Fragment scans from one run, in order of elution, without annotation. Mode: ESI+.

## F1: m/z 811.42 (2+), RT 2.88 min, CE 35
**Tall** 680.16 736.29 737.05
**Medium** 666.22 681.05 722.74 788.24 793.64 1164.61 1165.56
**Short** 801.73 1065.55 1221.48 1222.62

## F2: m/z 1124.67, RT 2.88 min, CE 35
**Tall** 1065.65 1066.67
**Medium** 1105.72 1106.67
**Short** 994.65 995.60 1037.69 1038.66 1095.68 1096.67

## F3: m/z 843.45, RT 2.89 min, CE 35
**Tall** 473.20 646.39

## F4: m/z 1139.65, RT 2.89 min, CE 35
**Tall** 1081.59 1121.61
**Short** 1010.63 1053.71 1082.57 1111.51

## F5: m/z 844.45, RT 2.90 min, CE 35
**Tall** 545.26 829.53

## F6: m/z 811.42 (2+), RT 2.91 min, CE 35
**Tall** 680.58 736.66
**Medium** 666.13 679.80 723.26 737.53 787.89 788.53 1164.61 1165.62
**Short** 722.45 793.21 1065.53 1221.56

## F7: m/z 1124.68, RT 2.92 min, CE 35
**Tall** 1065.67 1066.66
**Medium** 1105.83 1106.70
**Short** 994.62 995.74 1038.65 1096.69

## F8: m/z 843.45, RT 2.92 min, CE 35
**Tall** 679.16 752.79 809.34 826.12
**Medium** 717.19

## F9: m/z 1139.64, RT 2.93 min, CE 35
**Tall** 1081.59 1121.59
**Short** 1010.62 1053.57 1082.64 1111.56

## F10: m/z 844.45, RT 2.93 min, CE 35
**Tall** 439.41 827.41

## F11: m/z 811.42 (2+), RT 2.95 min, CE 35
**Tall** 680.13 736.63
**Medium** 666.17 722.65 737.50 788.15 1164.53 1165.49
**Short** 681.13 789.02 793.59 801.85 1065.50 1222.62

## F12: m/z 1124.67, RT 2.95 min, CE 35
**Tall** 1065.67 1066.65
**Medium** 1105.87 1106.71
**Short** 864.46 994.91 995.66 1038.63 1096.64

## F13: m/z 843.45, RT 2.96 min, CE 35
**Tall** 825.45

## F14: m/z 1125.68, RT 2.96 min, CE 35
**Tall** 1066.84 1067.67
**Medium** 1106.62 1107.64
**Short** 865.61 900.62 995.63 996.78 1039.69 1063.82 1065.90 1097.71

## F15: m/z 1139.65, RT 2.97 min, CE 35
**Tall** 1081.60 1121.63
**Short** 1010.57 1053.65 1082.48 1111.71

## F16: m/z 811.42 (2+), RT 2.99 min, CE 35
**Tall** 680.53 737.01
**Medium** 666.23 679.81 722.76 736.38 788.24 1164.68 1165.65 1222.58
**Short** 788.95 794.08 1066.58 1166.75

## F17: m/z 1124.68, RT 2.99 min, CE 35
**Tall** 1065.63 1066.60
**Medium** 1105.68 1106.66
**Short** 863.55 994.57 995.68 1037.69 1038.72 1062.71 1095.67 1096.68

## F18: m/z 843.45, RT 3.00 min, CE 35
**Tall** 713.40 833.88

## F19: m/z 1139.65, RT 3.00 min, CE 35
**Tall** 1081.61 1121.66
**Short** 1010.54 1053.72 1082.67 1111.67 1122.72

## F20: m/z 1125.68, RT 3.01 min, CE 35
**Tall** 1066.82 1067.70
**Medium** 1066.05 1106.67 1107.73
**Short** 864.62 865.57 995.61 996.55 1038.67 1039.81 1097.71

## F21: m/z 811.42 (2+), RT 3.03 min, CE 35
**Tall** 680.19 736.43 737.05
**Medium** 666.21 680.90 722.77 788.29 794.04 1164.72 1165.59 1166.55
**Short** 788.96 1065.50 1222.69

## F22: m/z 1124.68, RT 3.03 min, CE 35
**Tall** 1065.70 1066.62
**Medium** 1105.70 1106.69
**Short** 863.71 994.61 995.68 1037.73 1038.68 1067.68 1095.65 1096.74

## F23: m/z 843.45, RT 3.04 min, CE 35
**Tall** 380.15 682.48 752.68 812.75

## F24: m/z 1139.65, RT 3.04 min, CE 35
**Tall** 1081.61 1121.60
**Medium** 1081.01
**Short** 914.47 1010.58 1053.65 1111.63

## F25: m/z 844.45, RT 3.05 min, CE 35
**Tall** 582.67 676.35
**Medium** 673.01 770.70

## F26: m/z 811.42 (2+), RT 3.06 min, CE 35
**Tall** 679.89 680.57 736.36 737.04
**Medium** 666.18 722.75 788.15 793.60 801.73 1065.50 1164.59 1165.59 1221.60
**Short** 788.94

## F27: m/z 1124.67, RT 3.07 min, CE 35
**Tall** 1065.66 1066.66
**Medium** 1105.67 1106.63
**Short** 863.52 898.66 994.65 995.66 1037.69 1038.69 1095.63 1096.73

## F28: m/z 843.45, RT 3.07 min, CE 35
**Tall** 506.25 809.38

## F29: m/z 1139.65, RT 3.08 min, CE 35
**Tall** 1081.56 1121.64
**Short** 1010.53 1053.59 1082.54

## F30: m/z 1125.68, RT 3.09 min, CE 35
**Tall** 1066.85 1067.72
**Medium** 1107.70
**Short** 995.81 996.71 1039.75 1065.74 1097.75 1106.66

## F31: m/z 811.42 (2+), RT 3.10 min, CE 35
**Tall** 680.15 736.64
**Medium** 666.59 723.07 737.45 788.15 1164.50 1165.62
**Short** 680.94 722.40 793.62 801.78 1065.49 1221.58

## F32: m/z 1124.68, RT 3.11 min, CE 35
**Tall** 1065.66 1066.63
**Medium** 1105.70 1106.67
**Short** 863.56 864.59 994.55 995.68 1037.69 1038.71 1095.63 1096.77

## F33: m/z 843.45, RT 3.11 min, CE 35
**Tall** 799.78

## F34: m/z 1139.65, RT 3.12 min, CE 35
**Tall** 1081.59 1121.63
**Short** 1010.45 1053.69 1082.71 1111.74

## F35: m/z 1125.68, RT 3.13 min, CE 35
**Tall** 1066.62 1067.69
**Medium** 1106.67 1107.69
**Short** 995.64 996.58 1038.49 1039.65 1063.81 1096.69 1097.76

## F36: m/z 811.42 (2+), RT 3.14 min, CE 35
**Tall** 680.23 737.14
**Medium** 666.31 681.14 723.13 728.23 736.47 788.52 1164.69 1165.57 1222.60
**Short** 793.28 794.26 1066.67

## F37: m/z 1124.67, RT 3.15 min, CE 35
**Tall** 1065.62 1066.62
**Medium** 1105.69 1106.68
**Short** 863.57 994.60 995.65 1037.60 1038.64 1095.64 1096.76

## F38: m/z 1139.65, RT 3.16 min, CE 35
**Tall** 1081.56 1121.58
**Short** 1010.68 1082.54 1111.73

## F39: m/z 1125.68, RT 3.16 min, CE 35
**Tall** 1067.67
**Medium** 1066.74 1107.72
**Short** 995.72 996.69 1039.70 1066.03 1097.69 1106.86

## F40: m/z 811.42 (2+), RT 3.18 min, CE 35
**Tall** 680.52 736.34 737.07
**Medium** 666.23 679.80 722.72 788.22 1164.57 1165.57
**Short** 793.30 794.07 801.80 1066.54 1222.59

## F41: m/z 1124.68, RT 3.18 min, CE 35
**Tall** 1065.67 1066.64
**Medium** 1105.62 1106.63
**Short** 864.52 898.57 994.60 995.70 1037.67 1038.64 1095.59 1096.73

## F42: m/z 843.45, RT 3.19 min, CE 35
**Tall** 696.34 802.62 820.48
**Medium** 690.36

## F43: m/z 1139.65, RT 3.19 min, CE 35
**Tall** 1081.61 1121.61
**Short** 1010.59 1053.68 1082.49 1111.74

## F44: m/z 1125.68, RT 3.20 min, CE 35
**Tall** 1066.57 1067.64
**Medium** 1106.63 1107.65
**Short** 995.74 996.75 1038.46 1039.75 1068.70 1097.75

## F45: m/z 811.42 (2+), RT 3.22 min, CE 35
**Tall** 736.66
**Medium** 666.09 679.83 680.43 681.05 737.52 788.19 1164.59 1165.62
**Short** 722.45 723.19 801.73 1065.52 1221.61

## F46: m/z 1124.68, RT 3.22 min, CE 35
**Tall** 1065.61 1066.64
**Medium** 1105.69 1106.69
**Short** 994.64 995.67 1037.62 1038.61 1095.65 1096.61

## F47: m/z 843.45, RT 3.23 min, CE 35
**Tall** 696.49 712.85 811.07

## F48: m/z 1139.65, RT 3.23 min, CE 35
**Tall** 1081.59 1121.62
**Short** 1010.51 1053.69 1082.62 1111.55

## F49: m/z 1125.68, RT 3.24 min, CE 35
**Tall** 1066.80 1067.69 1107.70
**Medium** 1066.07 1106.61
**Short** 865.53 995.68 996.71 1039.67 1097.75

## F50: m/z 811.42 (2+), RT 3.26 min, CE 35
**Tall** 679.91 680.59 736.34 737.08
**Medium** 666.07 722.70 787.86 788.60 793.61 801.70 1065.50 1164.55 1165.58 1221.56

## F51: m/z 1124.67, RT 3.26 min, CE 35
**Tall** 1065.76 1066.68
**Medium** 995.72 1105.77 1106.76
**Short** 1038.64 1096.77

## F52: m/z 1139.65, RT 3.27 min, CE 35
**Tall** 1081.60 1121.61
**Short** 1010.57 1053.55 1082.66 1111.72

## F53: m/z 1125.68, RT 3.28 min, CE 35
**Tall** 1066.66 1067.63
**Medium** 996.74 1107.67
**Short** 995.79 1039.74 1065.66 1068.51 1097.73 1106.70

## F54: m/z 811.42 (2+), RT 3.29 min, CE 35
**Tall** 736.67
**Medium** 666.17 679.88 680.57 722.76 737.54 788.57 1164.51 1165.51
**Short** 787.90 793.63 801.81 1065.45 1221.58

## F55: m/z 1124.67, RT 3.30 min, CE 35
**Tall** 1065.75 1066.64
**Medium** 1106.68
**Short** 864.63 899.67 994.71 995.64 1037.85 1038.75 1096.65 1105.62

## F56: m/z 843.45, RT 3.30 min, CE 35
**Tall** 729.31

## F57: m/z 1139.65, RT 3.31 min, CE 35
**Tall** 1081.57 1121.62
**Short** 1010.51 1053.56 1111.56

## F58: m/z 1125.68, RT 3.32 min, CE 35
**Tall** 1066.89 1067.68
**Medium** 1107.72
**Short** 995.58 996.55 1039.77 1066.06 1068.63 1097.75 1106.80

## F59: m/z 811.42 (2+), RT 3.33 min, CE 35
**Tall** 680.17 736.40 737.06
**Medium** 665.87 666.58 680.99 722.71 788.17 793.70 801.74 1065.49 1164.54 1165.60 1221.51

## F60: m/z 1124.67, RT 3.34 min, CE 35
**Tall** 1065.67 1066.61
**Medium** 1105.69 1106.69
**Short** 994.65 995.70 1038.65 1067.58 1095.61 1096.73

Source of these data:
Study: Comparison of leaf metabolites among spinach varieties 2
Accession: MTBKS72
